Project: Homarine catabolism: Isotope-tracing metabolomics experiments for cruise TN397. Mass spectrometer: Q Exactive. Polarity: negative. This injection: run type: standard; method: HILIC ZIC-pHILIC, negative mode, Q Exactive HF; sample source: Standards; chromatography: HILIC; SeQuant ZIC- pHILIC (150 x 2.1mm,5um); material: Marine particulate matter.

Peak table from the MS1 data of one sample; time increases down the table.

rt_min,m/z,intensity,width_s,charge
19.76,119.0353,4.6e4,8,-
19.76,127.0140,4.0e4,36,-
19.78,66.0166,4.1e4,6,-
19.79,176.0824,3.5e4,24,-
19.81,61.0044,4.3e4,7,-
19.83,256.9466,3.1e4,7,-
19.84,180.0773,3.4e4,17,-
19.86,61.0016,1.5e5,4,-
19.87,205.0728,5.6e4,14,-
19.89,61.9960,4.8e5,15,-
19.89,76.9902,4.0e5,107,-
19.89,143.1068,1.7e5,264,-
19.89,135.0191,4.6e4,17,-
19.89,211.9119,4.6e4,7,-
19.89,172.0065,4.4e4,10,-
19.89,168.0770,3.4e4,8,-
19.90,120.0557,4.3e5,137,-
19.90,141.0661,5.4e4,4,-
19.90,203.0571,4.3e4,15,-
19.90,124.0587,3.6e4,20,-
19.90,225.0891,3.4e4,8,-
19.90,93.0276,3.3e4,8,-
19.90,155.0357,3.1e4,8,-
19.92,113.0346,1.9e5,71,-
19.92,137.0540,4.5e4,11,-
19.92,159.0303,4.2e4,26,-
19.92,123.0302,4.2e4,15,-
19.92,165.0407,4.1e4,10,-
19.93,87.0076,1.8e5,389,-
19.93,61.0270,1.1e5,6,-
19.93,61.9982,1.1e5,9,-
19.93,183.0671,6.1e4,17,-
19.93,190.0617,5.1e4,10,-
19.93,117.0911,4.4e4,22,-
19.93,143.0354,3.7e4,8,-
19.95,119.0353,4.5e4,7,-
19.95,226.8956,3.9e4,17,-
19.96,122.0713,4.2e4,7,-
19.96,200.0937,3.7e4,21,-
20.01,61.0269,8.6e4,16,-
20.01,157.0114,4.9e4,9,-
20.03,205.1595,4.8e4,31,-
20.03,124.0138,3.4e4,18,-
20.06,118.0037,3.5e4,8,-
20.06,215.0095,3.4e4,9,-
20.07,173.1037,2.7e5,21,-
20.07,149.0348,3.2e4,6,-
20.11,135.0384,3.3e4,9,-
20.12,123.0384,4.2e4,13,-
20.14,61.0269,8.7e4,24,-
20.14,96.0444,3.4e4,14,-
20.14,144.9745,3.2e4,7,-
20.17,131.0817,6.1e4,21,-
20.17,117.9277,4.3e4,17,-
20.17,196.0623,3.8e4,11,-
20.17,168.0408,3.3e4,10,-
20.17,80.0242,3.2e4,7,-
20.17,207.0883,3.1e4,8,-
20.18,61.0359,1.2e5,31,-
20.18,135.0192,6.2e4,6,-
20.18,119.0353,4.9e4,54,-
20.18,204.0886,4.6e4,13,-
20.18,93.0276,4.5e4,23,-
20.18,225.0891,4.2e4,10,-
20.18,114.0550,3.5e4,23,-
20.22,272.9244,4.5e4,7,-
20.22,188.9539,3.1e4,11,-
20.23,147.0556,4.7e4,14,-
20.25,119.0240,1.5e5,20,-
20.25,207.9531,3.7e4,11,-
20.26,147.0303,8.5e4,7,-
20.26,158.0352,6.4e4,15,-
20.26,148.0619,4.7e4,15,-
20.26,143.0354,4.7e4,21,-
20.26,149.0348,4.5e4,16,-
20.26,203.0571,4.5e4,10,-
20.26,93.0186,4.4e4,21,-
20.26,167.0567,4.4e4,22,-
20.26,88.0393,4.1e4,10,-
20.26,155.0454,3.9e4,36,-
20.28,115.0058,4.2e4,48,-
20.29,117.0910,3.2e4,8,-
20.31,61.0085,6.7e4,14,-
20.31,61.2216,4.0e4,7,-
20.33,180.0774,4.0e4,6,-
20.33,112.0029,3.9e4,20,-
20.33,168.0771,3.6e4,11,-
20.33,176.0824,3.5e4,6,-
20.33,135.0384,3.3e4,14,-
20.33,212.0178,3.2e4,6,-
20.34,97.0032,4.1e4,9,-
20.36,164.9387,4.5e4,14,-
20.36,83.0320,3.8e4,9,-
20.36,93.0196,3.7e4,7,-
20.37,133.9842,1.5e5,50,-
20.37,68.0242,5.2e4,8,-
20.37,127.0140,3.2e4,17,-
20.39,211.9122,4.9e4,6,-
20.39,204.0888,3.5e4,6,-
20.39,113.0234,3.3e4,16,-
20.42,61.0368,6.6e4,8,-
20.42,272.9243,3.7e4,10,-
20.42,226.8953,3.3e4,11,-
20.43,214.0806,9.3e4,21,-
20.45,210.0783,4.7e4,58,-
20.45,122.0238,3.5e4,20,-
20.47,256.9466,4.1e4,6,-
20.47,205.1594,3.9e4,13,-
20.48,61.0087,7.2e4,16,-
20.48,150.9586,6.3e4,114,-
20.48,99.0553,4.7e4,39,-
20.50,107.0369,5.5e4,6,-
20.50,203.0933,4.2e4,51,-
20.50,212.2358,3.6e4,14,-
20.51,172.0510,4.0e4,17,-
20.53,96.0444,4.9e4,12,-
20.53,84.0443,4.3e4,37,-
20.54,110.0368,3.4e4,9,-
20.56,61.0270,8.2e4,21,-
20.56,157.0113,4.9e4,20,-
20.57,97.0033,5.6e4,15,-
20.57,176.0573,4.8e4,28,-
20.57,122.0714,4.5e4,12,-
20.57,180.0773,4.2e4,7,-
20.57,114.0550,3.6e4,16,-
20.57,177.0413,3.4e4,7,-
20.59,200.0573,4.2e4,18,-
20.59,158.0716,3.9e4,31,-
20.61,168.0407,3.3e4,10,-
20.62,148.0620,5.4e4,14,-
20.65,61.0085,7.8e4,21,-
20.65,82.9598,5.3e4,83,-
20.65,207.9530,5.3e4,20,-
20.65,124.0396,5.0e4,10,-
20.65,141.0660,4.4e4,19,-
20.65,143.0705,3.4e4,18,-
20.67,61.0271,8.9e4,9,-
20.68,132.0194,6.2e4,20,-
20.70,211.9119,5.6e4,10,-
20.70,147.0556,4.3e4,11,-
20.71,283.6374,3.7e4,14,-
20.73,61.0033,6.9e4,9,-
20.73,256.9467,4.4e4,20,-
20.73,89.9798,4.3e4,6,-
20.73,272.9245,3.8e4,40,-
20.73,123.0383,3.3e4,11,-
20.74,61.0431,3.4e4,9,-
20.76,207.0885,3.6e4,8,-
20.78,61.9967,4.6e5,4,-
20.78,96.0444,4.3e4,17,-
20.79,117.0910,3.4e4,16,-
20.81,141.0297,5.4e4,12,-
20.81,196.0625,5.0e4,15,-
20.81,205.1594,3.9e4,15,-
20.84,227.0575,3.4e4,20,-
20.85,88.0393,4.0e4,21,-
20.85,122.0238,3.2e4,5,-
20.88,162.0301,6.0e4,47,-
20.88,164.0571,4.2e4,14,-
20.90,111.0189,2.4e5,18,-
20.90,94.0036,1.5e5,14,-
20.90,61.0359,9.6e4,25,-
20.90,142.0402,6.2e4,19,-
20.90,155.0454,4.6e4,15,-
20.90,132.0388,4.5e4,18,-
20.90,89.9797,4.3e4,8,-
20.90,153.0298,3.7e4,8,-
20.90,149.0825,3.7e4,8,-
20.90,188.0935,3.6e4,12,-
20.90,139.0616,3.4e4,6,-
20.91,61.0088,1.2e5,7,-
20.91,214.0803,7.3e4,23,-
20.91,164.0823,5.8e4,63,-
20.91,80.0243,5.4e4,14,-
20.91,203.0572,5.3e4,14,-
20.91,182.0564,5.0e4,8,-
20.91,125.0711,4.8e4,47,-
20.91,211.9120,4.6e4,10,-
20.91,199.0620,4.4e4,5,-
20.91,117.0546,3.4e4,8,-
20.93,155.0356,4.2e4,11,-
20.96,122.0714,3.3e4,13,-
20.98,123.0383,4.3e4,15,-
20.98,61.0431,3.9e4,9,-
20.99,143.1069,1.9e5,143,-
20.99,61.0042,9.5e4,19,-
20.99,177.0412,6.5e4,16,-
20.99,200.0938,5.8e4,81,-
20.99,92.0131,5.5e4,26,-
20.99,149.0348,5.5e4,30,-
20.99,162.0778,5.5e4,18,-
20.99,200.0574,5.2e4,16,-
20.99,176.0823,5.1e4,6,-
20.99,147.0556,4.4e4,13,-
20.99,255.1001,4.1e4,7,-
20.99,83.0320,3.9e4,12,-
20.99,114.0550,3.8e4,12,-
20.99,112.0030,3.4e4,20,-
21.01,153.0298,5.0e4,24,-
21.01,158.0716,4.5e4,27,-
21.02,180.0773,4.8e4,24,-
21.02,168.0772,4.1e4,22,-
21.04,61.0270,8.2e4,21,-
21.04,158.0352,6.8e4,14,-
21.04,123.0302,6.0e4,15,-
21.04,126.0187,4.4e4,7,-
21.04,136.0143,4.0e4,14,-
21.05,225.0891,4.5e4,19,-
21.07,96.9590,2.2e5,5,-
21.07,204.0887,5.3e4,37,-
21.07,102.9876,5.3e4,75,-
21.07,113.0234,3.4e4,18,-
21.07,80.0111,3.3e4,8,-
21.09,100.9845,1.3e5,188,-
21.09,61.2216,4.6e4,5,-
21.10,87.0440,3.5e5,223,-
21.10,68.0243,4.6e4,20,-
21.10,151.0699,3.5e4,8,-
21.10,215.0097,3.1e4,12,-
21.12,61.0173,4.5e5,6,-
21.12,185.0463,4.2e4,20,-
21.13,96.0444,3.4e4,10,-
21.15,226.8966,3.6e4,41,-
21.16,124.0506,4.9e5,124,-
21.16,114.0186,1.7e5,125,-
21.16,61.0016,1.2e5,10,-
21.16,216.0889,1.2e5,13,-
21.16,94.0400,1.0e5,13,-
21.16,162.0778,6.6e4,14,-
21.16,176.0574,5.5e4,32,-
21.16,203.0571,5.5e4,17,-
21.16,155.0454,5.4e4,8,-
21.16,93.0195,5.4e4,10,-
21.16,84.0444,5.2e4,14,-
21.16,230.1047,5.1e4,24,-
21.16,169.0513,4.8e4,33,-
21.16,89.9798,4.7e4,41,-
21.16,118.0036,4.7e4,60,-
21.16,200.0574,4.6e4,34,-
21.16,132.0387,4.4e4,19,-
21.16,110.0369,4.4e4,7,-
21.16,180.0774,4.3e4,23,-
21.16,127.0140,4.0e4,20,-
21.16,255.1003,3.1e4,6,-
21.19,172.0510,5.7e4,25,-
21.19,243.0999,5.1e4,6,-
21.19,109.0033,4.1e4,8,-
21.19,124.0401,3.7e4,12,-
21.19,227.0576,3.5e4,17,-
21.19,121.0590,3.4e4,15,-
21.21,157.0114,5.2e4,28,-
21.21,190.0617,5.0e4,12,-
21.21,102.0186,4.6e4,57,-
21.21,176.0823,3.7e4,6,-
21.21,168.0772,3.6e4,7,-
21.21,126.0187,3.3e4,5,-
21.21,211.0735,3.2e4,8,-
21.22,135.0384,4.3e4,12,-
21.22,139.0617,4.0e4,8,-
21.24,136.0143,3.5e4,16,-
21.27,61.9968,4.6e5,6,-
21.27,61.0087,9.6e4,6,-
21.29,108.0386,8.6e4,72,-
21.29,149.0348,6.1e4,8,-
21.29,165.0408,5.2e4,20,-
21.29,199.0733,4.5e4,7,-
21.29,144.0195,4.0e4,15,-
21.29,174.9405,3.8e4,16,-
21.29,232.0840,3.6e4,11,-
21.30,113.0234,3.3e4,8,-
21.30,151.0699,3.2e4,7,-
21.32,137.9397,9.8e4,106,-
21.32,205.1594,3.6e4,24,-
21.33,127.0140,6.5e4,21,-
21.33,213.0882,4.0e4,8,-
21.33,219.0885,3.1e4,14,-
21.35,61.0361,8.3e4,8,-
21.35,227.0574,3.8e4,6,-
21.36,222.9297,6.9e4,72,-
21.36,143.0705,4.3e4,7,-
21.36,155.0456,3.5e4,7,-
21.38,115.0390,1.7e5,116,-
21.38,225.0891,4.1e4,16,-
21.40,92.0495,1.3e5,168,-
21.40,228.0698,5.4e4,38,-
21.40,99.0440,3.5e4,10,-
21.43,61.0044,6.1e4,12,-
21.44,168.0771,4.2e4,19,-
21.46,61.0088,8.4e4,34,-
21.46,107.0368,8.3e4,9,-
21.46,174.0780,7.4e4,3,-
21.46,199.0620,6.0e4,69,-
21.46,61.0041,5.5e4,5,-
21.46,147.0555,5.1e4,30,-
21.46,155.0355,4.5e4,22,-
21.46,172.0512,4.2e4,9,-
21.46,217.0727,4.1e4,21,-
21.46,108.0323,4.0e4,7,-
21.47,122.0350,4.3e5,5,-
21.47,135.9442,2.4e5,116,-
21.47,196.0623,4.5e4,9,-
21.47,182.0565,4.0e4,12,-
21.50,190.9184,3.1e4,7,-
21.52,176.0573,6.0e4,5,-
21.52,68.0243,5.0e4,23,-
21.52,80.0243,4.8e4,23,-
21.53,109.9410,5.7e4,95,-
21.53,155.0454,5.1e4,13,-
21.53,162.0777,4.6e4,8,-
21.53,114.0551,3.4e4,13,-
21.55,61.0024,1.6e5,8,-
21.55,256.9466,3.1e4,5,-
21.57,207.9530,4.3e4,31,-
21.58,61.0269,7.9e4,10,-
21.58,119.0435,3.1e4,11,-
21.61,61.0431,4.4e4,9,-
21.63,94.0117,3.1e4,10,-
21.64,158.0715,5.6e4,29,-
21.66,107.0368,8.3e4,13,-
21.66,118.0036,4.6e4,17,-
21.66,146.0464,4.1e4,11,-
21.67,102.0185,3.9e4,9,-
21.67,121.0033,3.6e4,8,-
21.69,66.0166,4.2e4,17,-
21.69,219.0886,3.6e4,11,-
21.69,170.0464,3.1e4,7,-
21.70,76.9902,3.9e5,29,-
21.70,204.0886,5.1e4,30,-
21.70,80.0242,4.6e4,9,-
21.70,227.0576,3.9e4,8,-
21.70,122.0714,3.6e4,5,-
21.74,61.0174,4.9e5,5,-
21.74,61.0086,9.2e4,8,-
21.74,225.0892,3.7e4,14,-
21.75,88.0393,4.4e4,23,-
21.75,174.9404,4.1e4,17,-
21.75,131.0434,4.1e4,22,-
21.77,61.1149,2.1e5,17,-
21.77,61.2216,4.7e4,9,-
21.77,114.0550,3.6e4,23,-
21.78,61.9968,4.6e5,6,-
21.78,61.0271,8.2e4,12,-
21.78,188.9539,5.6e4,18,-
21.78,213.0886,4.2e4,8,-
21.78,153.0661,3.8e4,12,-
21.78,124.0143,3.4e4,9,-
21.80,61.0023,1.7e5,8,-
21.80,210.0783,6.5e4,33,-
21.80,93.0196,4.6e4,11,-
21.80,121.0590,3.9e4,15,-
21.81,134.9809,1.6e5,139,-
21.81,135.0383,4.1e4,6,-
21.81,205.1595,3.9e4,11,-
21.83,185.0827,8.8e4,17,-
21.83,165.0409,5.1e4,29,-
21.83,89.9797,4.2e4,11,-
21.83,121.0033,4.0e4,8,-
21.84,114.0186,1.8e5,31,-
21.84,176.0572,6.6e4,13,-
21.84,176.0824,5.8e4,17,-
21.84,110.0369,4.1e4,8,-
21.84,215.0095,3.6e4,8,-
21.86,167.0568,3.8e4,21,-
21.88,217.0727,3.9e4,17,-
21.88,113.0233,3.9e4,20,-
21.89,94.0399,7.0e4,27,-
21.89,69.0163,4.6e4,8,-
21.91,158.0465,1.1e5,17,-
21.91,184.0624,9.3e4,72,-
21.91,136.0143,4.6e4,18,-
21.91,118.0037,4.6e4,19,-
21.91,192.0774,4.3e4,7,-
21.91,168.0772,4.2e4,10,-
21.91,124.0394,4.1e4,17,-
21.91,243.0999,3.4e4,8,-
21.92,61.0042,6.7e4,7,-
21.92,174.0779,6.5e4,46,-
21.92,230.1048,3.9e4,17,-
21.94,102.0186,4.9e4,7,-
21.94,153.0660,3.8e4,9,-
21.95,133.9842,1.5e5,132,-
21.95,61.0031,9.4e4,19,-
21.95,214.0803,9.2e4,37,-
21.95,208.9495,6.2e4,161,-
21.95,117.0910,4.2e4,23,-
21.95,219.0884,4.1e4,12,-
21.98,138.9136,3.2e4,8,-
22.00,196.0624,5.9e4,31,-
22.00,146.0464,4.3e4,13,-
22.03,119.0241,2.2e5,29,-
22.03,137.0541,5.8e4,15,-
22.03,182.0565,5.5e4,7,-
22.03,124.0142,3.9e4,8,-
22.05,98.9657,1.8e5,64,-
22.05,176.0572,5.1e4,7,-
22.05,207.0884,4.9e4,46,-
22.05,122.0714,4.8e4,20,-
22.05,137.0711,3.6e4,18,-
22.06,69.0163,4.2e4,17,-
22.06,168.0770,3.4e4,7,-
